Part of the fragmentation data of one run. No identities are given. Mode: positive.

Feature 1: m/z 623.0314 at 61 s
#M/Z | Relative intensity %
540.006 | 100.00
623.037 | 84.34
477.986 | 41.40
475.994 | 29.70
393.968 | 26.46
125.992 | 19.35
413.979 | 16.38
540.989 | 16.28
331.952 | 15.39
558.017 | 14.76

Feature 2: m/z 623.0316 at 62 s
#M/Z | Relative intensity %
540.005 | 100.00
623.032 | 91.72
477.987 | 35.38
558.016 | 30.35
475.993 | 21.93
393.969 | 20.59
455.987 | 19.81
415.970 | 14.79
541.007 | 12.08
413.977 | 11.26

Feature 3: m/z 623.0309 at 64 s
#M/Z | Relative intensity %
540.007 | 100.00
623.032 | 94.09
477.990 | 37.74
558.017 | 32.98
475.992 | 22.91
393.971 | 22.89
455.986 | 18.58
413.977 | 15.24
415.972 | 13.70
541.007 | 11.10

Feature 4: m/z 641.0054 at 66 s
#M/Z | Relative intensity %
602.023 | 100.00
603.023 | 16.15
641.013 | 13.78
582.036 | 10.31
602.955 | 9.61
622.036 | 8.72
287.942 | 7.63
601.944 | 7.34
527.866 | 7.14
479.020 | 6.14

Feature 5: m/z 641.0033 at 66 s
#M/Z | Relative intensity %
602.026 | 100.00
603.034 | 20.69
290.006 | 11.17
582.001 | 9.39
538.006 | 9.01
310.998 | 8.12
191.955 | 7.87
393.974 | 7.74
272.995 | 7.62
497.867 | 7.36

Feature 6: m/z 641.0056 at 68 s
#M/Z | Relative intensity %
602.020 | 100.00
601.958 | 11.44
640.999 | 11.38
603.036 | 7.53
622.018 | 6.79
518.004 | 6.68
602.977 | 6.51
477.975 | 5.10
604.030 | 5.04
440.989 | 4.76

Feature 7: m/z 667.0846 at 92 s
#M/Z | Relative intensity %
622.028 | 100.00
540.007 | 15.42
602.021 | 14.45
623.030 | 11.88
415.970 | 6.26
621.951 | 5.19
624.074 | 4.34
333.960 | 3.37
563.866 | 3.05
351.953 | 2.84

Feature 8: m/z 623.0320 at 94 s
#M/Z | Relative intensity %
540.005 | 100.00
623.032 | 89.86
477.987 | 37.71
558.016 | 34.13
393.969 | 21.72
475.993 | 21.58
455.987 | 20.28
413.975 | 15.94
415.971 | 13.02
541.010 | 12.95

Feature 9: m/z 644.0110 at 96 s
#M/Z | Relative intensity %
602.026 | 100.00
644.014 | 65.72
603.020 | 20.37
455.970 | 18.42
562.016 | 14.03
582.006 | 10.95
518.009 | 10.64
393.986 | 9.31
637.968 | 8.39
213.954 | 7.88

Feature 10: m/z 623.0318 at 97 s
#M/Z | Relative intensity %
623.031 | 100.00
540.006 | 96.41
477.989 | 38.08
558.016 | 34.74
393.969 | 24.10
475.993 | 22.35
455.987 | 19.55
413.976 | 15.44
415.972 | 14.58
541.009 | 13.43

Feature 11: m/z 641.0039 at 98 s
#M/Z | Relative intensity %
602.028 | 100.00
582.009 | 17.24
603.032 | 16.49
637.997 | 8.45
540.023 | 7.37
622.035 | 6.88
542.003 | 6.21
641.008 | 6.13
120.981 | 6.05
518.003 | 5.88

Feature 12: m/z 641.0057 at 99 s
#M/Z | Relative intensity %
602.025 | 100.00
603.028 | 18.91
540.007 | 16.13
518.008 | 11.09
582.010 | 7.28
604.025 | 5.58
583.010 | 4.54
433.185 | 4.36
457.992 | 4.18
259.979 | 4.06

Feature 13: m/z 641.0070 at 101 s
#M/Z | Relative intensity %
602.025 | 100.00
603.023 | 15.09
582.002 | 6.85
540.005 | 4.42
637.963 | 4.27
542.014 | 4.21
602.898 | 3.96
455.984 | 3.30
538.021 | 3.20
517.992 | 2.89

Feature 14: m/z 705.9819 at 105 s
#M/Z | Relative intensity %
644.010 | 100.00
705.982 | 40.31
602.020 | 37.38
645.014 | 17.08
622.037 | 14.06
582.006 | 8.01
550.960 | 6.76
685.974 | 6.41
643.922 | 5.87
455.986 | 5.78

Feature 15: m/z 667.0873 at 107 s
#M/Z | Relative intensity %
622.028 | 100.00
602.029 | 12.09
623.054 | 10.58
540.012 | 9.90
621.903 | 8.77
623.014 | 8.09
622.961 | 5.97
622.919 | 5.67
373.953 | 5.59
243.017 | 4.91

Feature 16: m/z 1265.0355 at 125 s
#M/Z | Relative intensity %
644.014 | 100.00
645.009 | 22.28
643.935 | 10.17
567.714 | 5.93
622.028 | 5.61
646.020 | 5.53
217.085 | 5.21
593.821 | 5.13
581.815 | 4.65
1142.953 | 4.25

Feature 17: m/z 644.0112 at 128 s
#M/Z | Relative intensity %
602.025 | 100.00
644.014 | 62.99
582.015 | 23.82
581.986 | 15.78
518.005 | 14.89
603.027 | 12.76
455.993 | 12.57
542.001 | 10.17
562.025 | 8.39
639.952 | 8.39

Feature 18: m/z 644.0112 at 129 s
#M/Z | Relative intensity %
602.024 | 100.00
644.015 | 32.30
639.974 | 15.05
603.024 | 14.54
538.014 | 12.67
126.038 | 9.34
637.975 | 9.34
517.992 | 8.72
582.011 | 8.62
599.960 | 8.51

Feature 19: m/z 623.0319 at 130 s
#M/Z | Relative intensity %
623.031 | 100.00
540.005 | 96.83
477.989 | 41.71
558.018 | 33.22
475.993 | 23.13
393.970 | 19.98
455.986 | 18.92
415.972 | 14.18
541.010 | 13.47
413.978 | 13.32

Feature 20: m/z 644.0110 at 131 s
#M/Z | Relative intensity %
602.018 | 100.00
644.004 | 64.26
517.995 | 16.56
582.020 | 15.62
603.019 | 14.59
501.993 | 10.63
519.993 | 9.69
455.987 | 9.48
626.914 | 9.48
539.993 | 8.86

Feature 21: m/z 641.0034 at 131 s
#M/Z | Relative intensity %
602.021 | 100.00
641.006 | 25.59
603.031 | 24.08
630.995 | 8.86
582.025 | 7.86
517.990 | 7.78
455.986 | 6.27
522.014 | 5.94
622.030 | 5.69
637.969 | 5.52

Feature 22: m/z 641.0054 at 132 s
#M/Z | Relative intensity %
602.022 | 100.00
603.029 | 15.58
540.016 | 9.61
582.025 | 8.03
518.005 | 6.68
517.961 | 4.51
393.968 | 4.24
138.982 | 4.13
540.988 | 3.91
601.907 | 3.91

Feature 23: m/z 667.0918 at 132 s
#M/Z | Relative intensity %
622.029 | 100.00
623.033 | 14.65
602.023 | 11.30
621.957 | 6.64
413.985 | 4.90
540.007 | 4.72
541.018 | 4.22
621.837 | 4.22
478.000 | 3.85
443.790 | 3.72

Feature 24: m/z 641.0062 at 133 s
#M/Z | Relative intensity %
602.023 | 100.00
603.026 | 24.82
641.007 | 19.79
518.000 | 11.57
455.979 | 8.38
565.011 | 7.50
582.029 | 6.95
601.941 | 6.78
540.006 | 6.70
637.992 | 6.23

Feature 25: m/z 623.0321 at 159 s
#M/Z | Relative intensity %
540.006 | 100.00
623.032 | 91.08
477.988 | 40.89
558.016 | 32.66
475.993 | 25.74
393.970 | 22.73
455.987 | 22.01
413.977 | 15.91
415.971 | 14.29
331.953 | 14.14

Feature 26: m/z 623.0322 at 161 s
#M/Z | Relative intensity %
540.006 | 100.00
623.032 | 91.33
477.990 | 40.17
558.017 | 32.58
393.970 | 22.02
475.993 | 20.90
455.987 | 20.65
415.972 | 14.40
413.975 | 12.79
541.009 | 12.34

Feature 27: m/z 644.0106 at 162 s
#M/Z | Relative intensity %
602.023 | 100.00
644.009 | 41.28
582.018 | 10.86
540.007 | 9.85
455.987 | 9.31
603.018 | 9.08
308.989 | 7.53
601.953 | 7.29
639.973 | 7.29
637.974 | 7.06

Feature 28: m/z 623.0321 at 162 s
#M/Z | Relative intensity %
540.006 | 100.00
623.032 | 97.27
477.988 | 37.29
558.016 | 33.79
475.993 | 22.33
393.969 | 22.08
455.986 | 20.65
331.951 | 14.76
415.971 | 14.62
413.976 | 14.48

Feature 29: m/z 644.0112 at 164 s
#M/Z | Relative intensity %
602.020 | 100.00
644.010 | 47.49
603.028 | 27.88
639.980 | 8.86
601.968 | 8.22
518.005 | 7.82
637.976 | 7.64
333.008 | 6.40
582.000 | 5.76
640.969 | 5.56

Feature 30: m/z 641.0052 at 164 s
#M/Z | Relative intensity %
602.021 | 100.00
603.026 | 24.26
641.013 | 19.04
518.007 | 7.68
622.025 | 6.00
582.005 | 5.79
540.008 | 4.42
601.890 | 3.74
478.007 | 3.52
562.265 | 3.52

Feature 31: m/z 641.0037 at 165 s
#M/Z | Relative intensity %
602.022 | 100.00
603.024 | 17.18
641.008 | 15.59
601.961 | 8.96
582.030 | 6.39
604.028 | 6.21
637.970 | 4.95
562.015 | 4.67
621.965 | 4.48
360.006 | 3.78

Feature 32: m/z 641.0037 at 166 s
#M/Z | Relative intensity %
602.022 | 100.00
603.025 | 15.00
582.007 | 5.04
562.003 | 4.64
604.036 | 4.31
538.021 | 3.86
518.008 | 3.74
455.974 | 3.13
432.929 | 2.93
246.994 | 2.80

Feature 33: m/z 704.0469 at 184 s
#M/Z | Relative intensity %
644.014 | 100.00
602.013 | 24.71
645.007 | 11.87
622.035 | 10.33
582.002 | 8.88
356.728 | 7.82
571.872 | 7.62
477.871 | 7.43
337.004 | 7.24
444.403 | 6.95

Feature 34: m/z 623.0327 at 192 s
#M/Z | Relative intensity %
540.006 | 100.00
623.033 | 87.43
477.990 | 42.40
558.017 | 35.52
475.994 | 23.93
393.970 | 21.73
455.987 | 21.57
413.975 | 14.43
415.972 | 13.85
331.953 | 13.05

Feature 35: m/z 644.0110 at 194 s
#M/Z | Relative intensity %
602.028 | 100.00
644.017 | 43.09
603.028 | 17.49
637.967 | 15.15
518.007 | 11.13
538.015 | 10.63
562.013 | 8.37
638.968 | 8.12
394.957 | 8.03
99.999 | 7.87

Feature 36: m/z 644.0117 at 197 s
#M/Z | Relative intensity %
602.019 | 100.00
644.013 | 67.09
582.014 | 20.47
617.966 | 15.26
455.990 | 13.55
518.008 | 13.37
603.031 | 12.23
639.968 | 9.48
352.947 | 8.53
622.035 | 8.34

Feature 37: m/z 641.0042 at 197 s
#M/Z | Relative intensity %
602.025 | 100.00
603.027 | 12.77
640.997 | 6.13
393.962 | 5.30
518.011 | 5.00
455.995 | 4.79
601.799 | 4.02
189.965 | 3.45
522.007 | 3.30
498.014 | 3.24

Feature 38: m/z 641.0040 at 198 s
#M/Z | Relative intensity %
602.022 | 100.00
603.032 | 32.20
641.013 | 18.63
562.008 | 7.39
521.996 | 6.76
540.011 | 6.06
604.037 | 6.00
582.011 | 5.62
520.000 | 5.11
622.056 | 5.05

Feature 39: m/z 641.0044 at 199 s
#M/Z | Relative intensity %
602.025 | 100.00
603.021 | 23.79
641.005 | 15.42
518.000 | 13.32
601.481 | 7.17
540.007 | 6.93
455.987 | 6.87
582.023 | 5.90
562.037 | 5.66
105.988 | 5.54

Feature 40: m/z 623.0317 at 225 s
#M/Z | Relative intensity %
540.005 | 100.00
623.032 | 89.27
477.989 | 38.37
558.016 | 35.90
475.992 | 24.29
393.969 | 22.84
455.986 | 20.88
413.977 | 15.54
415.972 | 14.62
331.954 | 12.48

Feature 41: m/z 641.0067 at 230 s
#M/Z | Relative intensity %
602.024 | 100.00
603.030 | 22.06
641.005 | 18.69
582.021 | 15.73
539.980 | 9.09
637.984 | 8.78
289.937 | 7.25
520.810 | 6.64
171.958 | 6.54
433.018 | 6.54

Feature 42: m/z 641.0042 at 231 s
#M/Z | Relative intensity %
602.030 | 100.00
582.016 | 11.18
603.038 | 8.54
518.011 | 7.39
303.181 | 7.31
539.996 | 7.13
562.017 | 7.13
561.985 | 6.51
129.107 | 6.16
456.000 | 6.07

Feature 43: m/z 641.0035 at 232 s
#M/Z | Relative intensity %
602.027 | 100.00
641.000 | 20.78
603.026 | 13.99
601.962 | 10.75
637.961 | 7.92
540.001 | 6.87
191.932 | 5.98
484.829 | 5.74
123.993 | 5.58
479.983 | 5.33

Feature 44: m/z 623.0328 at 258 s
#M/Z | Relative intensity %
540.006 | 100.00
623.033 | 88.30
477.990 | 40.12
558.017 | 34.98
475.994 | 25.00
393.970 | 24.72
455.986 | 22.86
415.972 | 17.44
413.977 | 15.48
331.953 | 14.37

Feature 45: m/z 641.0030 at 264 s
#M/Z | Relative intensity %
602.025 | 100.00
603.028 | 17.08
582.030 | 10.46
116.002 | 9.64
307.996 | 9.06
560.783 | 8.48
224.930 | 8.13
415.058 | 8.01
540.999 | 7.90
601.923 | 7.90

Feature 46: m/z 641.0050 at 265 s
#M/Z | Relative intensity %
602.036 | 100.00
603.030 | 20.73
637.956 | 10.57
641.007 | 9.45
540.013 | 9.36
518.019 | 9.05
581.988 | 8.45
455.996 | 7.95
622.036 | 7.75
520.012 | 7.24

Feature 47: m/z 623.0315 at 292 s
#M/Z | Relative intensity %
540.005 | 100.00
623.032 | 89.89
477.989 | 43.65
558.017 | 35.15
475.994 | 24.16
393.969 | 23.71
455.987 | 19.64
415.971 | 16.33
413.977 | 14.32
331.954 | 13.26

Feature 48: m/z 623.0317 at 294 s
#M/Z | Relative intensity %
540.004 | 100.00
623.030 | 86.87
477.987 | 39.46
558.015 | 37.25
393.969 | 22.02
475.994 | 21.13
455.987 | 19.72
413.976 | 15.73
415.973 | 14.80
331.954 | 14.06

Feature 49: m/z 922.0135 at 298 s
#M/Z | Relative intensity %
922.013 | 100.00
789.980 | 4.58
305.965 | 3.28
918.200 | 3.08
528.780 | 2.92
644.022 | 2.84
339.075 | 2.64
302.179 | 2.47
565.946 | 2.35
677.986 | 2.31

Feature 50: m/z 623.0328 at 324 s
#M/Z | Relative intensity %
540.006 | 100.00
623.032 | 93.31
477.989 | 42.77
558.016 | 32.89
393.969 | 24.63
455.987 | 23.12
475.994 | 22.91
415.973 | 15.05
413.975 | 12.37
331.953 | 11.65

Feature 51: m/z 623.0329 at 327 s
#M/Z | Relative intensity %
540.006 | 100.00
623.032 | 85.77
477.990 | 40.23
558.017 | 32.49
393.970 | 24.70
475.993 | 22.69
455.987 | 21.25
413.975 | 16.42
415.973 | 15.14
331.953 | 12.58

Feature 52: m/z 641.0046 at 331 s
#M/Z | Relative intensity %
602.024 | 100.00
272.018 | 26.81
168.943 | 20.91
243.061 | 20.59
320.950 | 18.96
562.028 | 18.30

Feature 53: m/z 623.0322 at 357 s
#M/Z | Relative intensity %
540.005 | 100.00
623.031 | 90.94
477.989 | 38.20
558.016 | 36.00
393.970 | 23.34
475.993 | 21.14
455.986 | 17.48
415.972 | 16.10
413.975 | 15.27
331.953 | 12.05

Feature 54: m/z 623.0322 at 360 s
#M/Z | Relative intensity %
540.007 | 100.00
623.033 | 96.09
477.990 | 40.00
558.017 | 34.58
393.969 | 26.39
475.993 | 25.73
455.987 | 19.14
413.977 | 16.66
415.972 | 15.33
331.953 | 13.56

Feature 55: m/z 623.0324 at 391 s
#M/Z | Relative intensity %
540.003 | 100.00
623.030 | 93.12
477.987 | 42.19
558.015 | 34.84
393.968 | 26.05
455.984 | 25.34
475.991 | 23.52
415.969 | 16.18
413.972 | 14.38
331.951 | 12.84

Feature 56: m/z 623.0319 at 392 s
#M/Z | Relative intensity %
540.006 | 100.00
623.032 | 86.97
477.988 | 38.43
558.017 | 30.64
393.970 | 23.86
475.992 | 20.17
455.986 | 17.98
415.972 | 16.19
413.978 | 16.15
331.952 | 14.40

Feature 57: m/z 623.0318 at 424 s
#M/Z | Relative intensity %
540.006 | 100.00
623.032 | 86.34
477.988 | 43.06
558.016 | 36.68
475.992 | 25.25
393.970 | 25.05
455.988 | 23.06
413.976 | 17.05
541.007 | 14.05
331.954 | 13.20

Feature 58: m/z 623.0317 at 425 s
#M/Z | Relative intensity %
540.006 | 100.00
623.031 | 82.86
477.988 | 40.02
558.016 | 38.42
475.993 | 26.45
393.967 | 25.72
455.988 | 22.75
413.977 | 15.42
541.008 | 14.93
415.970 | 14.43

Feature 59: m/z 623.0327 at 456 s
#M/Z | Relative intensity %
540.007 | 100.00
623.031 | 80.80
477.988 | 46.73
558.016 | 33.53
393.971 | 26.32
455.989 | 25.82
475.994 | 25.21
415.972 | 16.75
331.953 | 15.07
413.976 | 12.55

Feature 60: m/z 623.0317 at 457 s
#M/Z | Relative intensity %
540.007 | 100.00
623.034 | 90.41
477.990 | 38.44
558.017 | 38.34
393.970 | 25.88
475.993 | 25.06
455.988 | 23.14
413.976 | 16.26
415.974 | 13.60
331.954 | 12.00

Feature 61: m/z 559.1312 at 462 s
#M/Z | Relative intensity %
559.133 | 100.00
223.061 | 9.61
287.004 | 6.88
226.044 | 6.17
225.041 | 5.93
358.071 | 5.89
224.058 | 4.55
299.076 | 4.07
301.054 | 3.92
227.023 | 3.64

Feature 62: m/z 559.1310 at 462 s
#M/Z | Relative intensity %
559.130 | 100.00
266.995 | 8.06
285.004 | 6.55
184.890 | 5.86
301.066 | 4.87
481.746 | 4.75
282.046 | 4.64
287.006 | 4.58
357.073 | 4.35
227.040 | 3.94

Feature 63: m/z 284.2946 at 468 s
#M/Z | Relative intensity %
284.292 | 100.00
246.901 | 8.28
230.876 | 6.57
125.095 | 6.25
228.898 | 6.17
243.886 | 6.09
244.130 | 5.44
119.085 | 5.28
100.957 | 5.19
177.068 | 5.03

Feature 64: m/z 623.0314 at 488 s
#M/Z | Relative intensity %
540.006 | 100.00
623.033 | 94.17
477.989 | 42.82
558.017 | 35.65
475.992 | 26.66
393.970 | 23.58
455.986 | 17.95
415.975 | 15.34
413.976 | 14.13
541.011 | 13.46

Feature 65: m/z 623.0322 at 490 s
#M/Z | Relative intensity %
540.007 | 100.00
623.033 | 89.12
477.990 | 36.72
558.018 | 28.49
475.993 | 22.32
393.971 | 21.55
455.989 | 20.48
413.977 | 14.56
331.954 | 12.72
415.971 | 12.23

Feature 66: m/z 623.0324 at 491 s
#M/Z | Relative intensity %
540.006 | 100.00
623.033 | 84.57
477.989 | 40.51
558.016 | 35.25
393.971 | 26.76
475.994 | 22.01
413.976 | 17.80
415.972 | 15.30
455.987 | 15.25
331.953 | 11.71

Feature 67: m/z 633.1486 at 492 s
#M/Z | Relative intensity %
633.149 | 100.00
225.061 | 9.31
300.063 | 6.61
356.065 | 5.07
357.063 | 4.99
301.061 | 4.70
358.066 | 4.45
223.061 | 4.41
285.007 | 4.03
355.072 | 3.87

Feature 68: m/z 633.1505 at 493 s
#M/Z | Relative intensity %
633.150 | 100.00
223.064 | 14.10
357.070 | 12.32
285.010 | 8.68
356.069 | 7.68
301.061 | 6.71
300.062 | 6.20
224.065 | 6.10
299.063 | 5.54
287.010 | 5.00

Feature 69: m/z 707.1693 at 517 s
#M/Z | Relative intensity %
707.167 | 100.00
361.027 | 11.99
357.068 | 10.66
356.065 | 5.75
223.056 | 4.88
225.042 | 3.93
372.096 | 3.70
285.006 | 3.67
301.055 | 3.59
360.027 | 3.52

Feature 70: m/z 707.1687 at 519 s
#M/Z | Relative intensity %
707.167 | 100.00
357.068 | 8.01
355.064 | 6.98
299.061 | 5.63
356.067 | 5.53
223.063 | 5.43
300.063 | 5.17
286.007 | 3.93
285.007 | 3.56
225.058 | 3.54

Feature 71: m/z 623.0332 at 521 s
#M/Z | Relative intensity %
540.006 | 100.00
623.033 | 88.77
477.990 | 43.86
558.016 | 36.40
475.994 | 27.73
393.970 | 25.38
455.987 | 22.32
415.971 | 17.29
541.008 | 16.82
413.977 | 15.73

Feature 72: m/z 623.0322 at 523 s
#M/Z | Relative intensity %
540.005 | 100.00
623.033 | 86.03
477.987 | 42.98
558.015 | 34.67
475.991 | 25.34
455.986 | 23.53
393.970 | 19.87
413.976 | 16.50
415.971 | 14.73
331.952 | 14.03

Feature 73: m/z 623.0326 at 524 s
#M/Z | Relative intensity %
540.006 | 100.00
623.032 | 84.82
477.988 | 39.30
558.014 | 38.40
393.969 | 24.82
475.993 | 23.39
455.986 | 20.88
413.977 | 16.96
415.972 | 15.29
331.952 | 12.16

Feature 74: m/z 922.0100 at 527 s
#M/Z | Relative intensity %
922.014 | 100.00
284.812 | 11.47
677.974 | 9.84
190.902 | 8.92
285.816 | 7.10
302.819 | 7.01
289.038 | 6.74
381.071 | 6.74
323.153 | 6.65
587.573 | 6.65

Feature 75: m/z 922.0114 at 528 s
#M/Z | Relative intensity %
922.016 | 100.00
190.900 | 18.57
284.820 | 10.83
258.888 | 6.62
181.064 | 5.87
267.110 | 5.26
172.026 | 5.04
447.700 | 4.96
317.998 | 4.81
451.149 | 4.51

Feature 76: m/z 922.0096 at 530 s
#M/Z | Relative intensity %
922.015 | 100.00
190.900 | 11.22
284.810 | 9.05
496.339 | 7.48
373.146 | 6.79
374.977 | 5.92
138.064 | 5.66
161.094 | 5.57
399.100 | 5.48
635.087 | 5.40

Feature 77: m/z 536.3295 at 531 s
#M/Z | Relative intensity %
309.103 | 100.00
365.167 | 82.57
253.042 | 77.88
366.169 | 17.60
310.108 | 16.49
254.044 | 11.32
282.278 | 10.33
421.228 | 6.63
327.112 | 6.48
271.051 | 5.65

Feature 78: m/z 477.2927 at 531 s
#M/Z | Relative intensity %
253.042 | 100.00
309.103 | 52.64
365.169 | 16.61
254.046 | 12.38
147.115 | 8.97
310.103 | 7.82
271.051 | 6.37
327.115 | 5.26
177.010 | 3.99
366.169 | 2.92

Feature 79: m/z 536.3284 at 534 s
#M/Z | Relative intensity %
365.169 | 100.00
253.039 | 89.84
282.281 | 86.43
309.105 | 73.88
254.047 | 20.91
310.107 | 14.56
366.169 | 14.40
408.784 | 12.61
318.787 | 9.11
175.113 | 8.87

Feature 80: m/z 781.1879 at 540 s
#M/Z | Relative intensity %
781.189 | 100.00
357.065 | 18.29
356.069 | 13.65
355.065 | 13.48
285.011 | 10.94
360.029 | 8.92
359.027 | 8.22
299.064 | 7.10
361.030 | 6.45
287.008 | 5.72

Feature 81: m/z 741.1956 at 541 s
#M/Z | Relative intensity %
299.061 | 100.00
359.028 | 47.78
167.055 | 39.53
239.093 | 32.81
300.060 | 28.76
225.042 | 25.78
360.029 | 20.96
344.978 | 20.23
415.035 | 17.91
149.045 | 17.03

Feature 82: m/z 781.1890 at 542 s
#M/Z | Relative intensity %
781.186 | 100.00
355.069 | 16.92
357.064 | 12.40
360.028 | 11.01
224.063 | 8.93
286.009 | 8.75
299.058 | 8.61
356.062 | 8.13
359.028 | 8.04
223.060 | 7.21

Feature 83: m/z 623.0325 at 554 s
#M/Z | Relative intensity %
540.006 | 100.00
623.031 | 83.00
477.990 | 35.96
558.017 | 33.87
455.987 | 25.65
393.967 | 23.56
475.992 | 23.21
413.978 | 19.07
415.970 | 16.37
331.953 | 15.18

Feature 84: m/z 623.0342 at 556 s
#M/Z | Relative intensity %
540.006 | 100.00
623.034 | 87.24
477.990 | 42.41
558.018 | 33.14
475.995 | 30.48
393.972 | 29.97
455.989 | 21.66
415.974 | 19.69
331.954 | 14.12
413.977 | 13.39

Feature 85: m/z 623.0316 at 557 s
#M/Z | Relative intensity %
540.007 | 100.00
623.032 | 82.49
477.988 | 45.58
558.020 | 31.97
475.992 | 26.96
393.971 | 22.11
455.989 | 20.97
413.975 | 16.76
331.954 | 15.17
415.972 | 14.30

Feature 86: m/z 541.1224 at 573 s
#M/Z | Relative intensity %
541.123 | 100.00
301.057 | 16.36
167.054 | 6.60
283.282 | 5.08
300.054 | 5.01
346.974 | 4.85
282.278 | 4.62
241.094 | 4.56
168.062 | 3.72
362.022 | 3.43

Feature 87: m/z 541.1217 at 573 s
#M/Z | Relative intensity %
541.120 | 100.00
301.059 | 16.46
167.057 | 11.63
299.056 | 11.02
300.065 | 8.58
282.275 | 5.02
326.984 | 4.06
169.061 | 3.43
169.030 | 3.02
360.034 | 2.73

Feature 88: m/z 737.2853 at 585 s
#M/Z | Relative intensity %
569.382 | 100.00
457.252 | 28.39
570.385 | 22.60
569.308 | 7.50
171.018 | 7.40
195.101 | 6.50
271.893 | 6.50
295.112 | 6.40
270.020 | 5.80
308.285 | 5.80

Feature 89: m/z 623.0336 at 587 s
#M/Z | Relative intensity %
540.005 | 100.00
623.030 | 98.84
477.987 | 37.92
558.017 | 29.87
475.993 | 26.95
413.978 | 25.92
331.957 | 25.36
393.968 | 24.60
455.992 | 21.44
415.972 | 21.35

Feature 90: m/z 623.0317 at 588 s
#M/Z | Relative intensity %
540.006 | 100.00
623.032 | 64.89
477.988 | 45.10
558.015 | 30.55
393.969 | 23.27
455.987 | 21.17
475.992 | 19.18
331.956 | 12.65
413.978 | 12.09
415.969 | 10.83

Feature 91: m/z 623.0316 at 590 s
#M/Z | Relative intensity %
623.030 | 100.00
540.004 | 97.07
477.989 | 40.29
558.017 | 31.41
455.985 | 31.01
393.967 | 26.01
475.984 | 21.04
541.009 | 19.53
415.969 | 17.45
351.957 | 16.42

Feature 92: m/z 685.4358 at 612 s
#M/Z | Relative intensity %
685.432 | 100.00
122.984 | 2.34
216.921 | 2.14
400.992 | 2.06
133.983 | 2.00
592.260 | 1.92
568.958 | 1.83
394.925 | 1.64
520.297 | 1.64
259.028 | 1.49

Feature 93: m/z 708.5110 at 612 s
#M/Z | Relative intensity %
495.264 | 100.00
551.326 | 84.67
607.390 | 59.03
608.394 | 34.42
663.454 | 32.91
552.327 | 25.42
496.270 | 20.52
664.459 | 16.19
439.196 | 14.32
383.147 | 9.58

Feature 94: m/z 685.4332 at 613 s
#M/Z | Relative intensity %
685.431 | 100.00

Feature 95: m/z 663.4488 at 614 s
#M/Z | Relative intensity %
495.262 | 100.00
551.328 | 44.80
496.269 | 34.28
439.201 | 29.17
607.383 | 19.52
552.332 | 15.10
440.202 | 14.31
608.397 | 11.55
383.129 | 11.02
663.440 | 5.74

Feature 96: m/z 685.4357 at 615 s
#M/Z | Relative intensity %
685.432 | 100.00
685.296 | 0.96
685.241 | 0.75

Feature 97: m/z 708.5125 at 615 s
#M/Z | Relative intensity %
495.263 | 100.00
551.327 | 90.23
607.388 | 77.69
663.447 | 38.48
608.392 | 31.88
552.329 | 27.81
496.265 | 26.27
439.198 | 20.83
664.453 | 16.47
553.332 | 9.93

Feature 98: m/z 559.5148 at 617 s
#M/Z | Relative intensity %
559.520 | 100.00
132.987 | 8.86
126.077 | 5.99
301.218 | 5.83
196.943 | 5.44
277.142 | 5.05
140.899 | 4.74
230.893 | 4.59
293.139 | 4.51
222.968 | 4.43

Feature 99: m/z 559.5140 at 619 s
#M/Z | Relative intensity %
559.517 | 100.00
132.990 | 10.31
140.066 | 9.70
175.033 | 9.35
309.126 | 9.27
163.002 | 9.00
209.080 | 7.43
503.679 | 6.38
262.249 | 6.21
311.070 | 5.94

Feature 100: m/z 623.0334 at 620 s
#M/Z | Relative intensity %
540.008 | 100.00
623.035 | 76.22
558.018 | 38.95
477.996 | 36.70
475.981 | 30.78
541.018 | 20.90
289.944 | 16.82
539.959 | 15.50
455.971 | 13.66
415.969 | 12.54

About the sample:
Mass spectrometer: Q Exactive
Study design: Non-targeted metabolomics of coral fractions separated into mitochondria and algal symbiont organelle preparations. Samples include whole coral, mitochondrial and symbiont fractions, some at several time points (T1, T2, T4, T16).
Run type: blank
Project: Coral Organelles
